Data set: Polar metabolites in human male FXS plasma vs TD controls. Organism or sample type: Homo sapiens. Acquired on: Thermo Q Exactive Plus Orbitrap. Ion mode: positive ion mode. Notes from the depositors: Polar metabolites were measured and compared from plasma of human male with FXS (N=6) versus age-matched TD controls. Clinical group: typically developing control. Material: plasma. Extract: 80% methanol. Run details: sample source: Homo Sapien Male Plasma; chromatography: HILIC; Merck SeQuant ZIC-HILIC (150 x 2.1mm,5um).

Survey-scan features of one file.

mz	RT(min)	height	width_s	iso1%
197.092	4.37	1.1e5	32	-
210.123	4.37	9.4e4	121	-
115.050	4.37	9.0e4	107	-
292.130	4.37	7.4e4	19	-
129.055	4.37	6.2e4	22	-
161.128	4.37	6.1e4	48	-
333.168	4.37	4.6e4	12	-
114.103	4.39	1.5e5	115	-
172.097	4.39	1.4e5	29	-
118.090	4.39	9.7e4	22	-
122.060	4.39	8.4e4	12	-
293.074	4.39	6.7e4	7	-
132.149	4.39	6.3e4	22	-
136.067	4.39	5.6e4	14	-
98.072	4.41	4.6e5	185	-
271.092	4.41	1.5e5	14	-
156.077	4.41	1.0e5	33	-
163.086	4.41	1.0e5	55	-
284.196	4.41	7.4e4	56	-
416.373	4.41	7.4e4	32	-
129.139	4.41	6.9e4	26	-
207.124	4.41	6.0e4	43	-
217.118	4.41	5.8e4	26	-
216.066	4.41	5.8e4	10	-
220.118	4.44	4.3e5	19	-
201.123	4.44	1.9e5	195	-
138.066	4.44	1.6e5	144	-
118.082	4.44	1.4e5	17	-
132.121	4.44	1.3e5	134	-
167.118	4.44	9.0e4	129	-
251.054	4.44	8.1e4	111	-
146.137	4.44	7.3e4	27	-
204.123	4.44	6.5e4	27	-
134.118	4.44	6.3e4	19	-
144.138	4.44	5.1e4	19	-
184.097	4.44	4.5e4	16	-
130.065	4.46	5.0e5	14	-
189.123	4.46	1.9e5	53	-
151.097	4.46	9.9e4	49	-
168.149	4.46	8.5e4	94	-
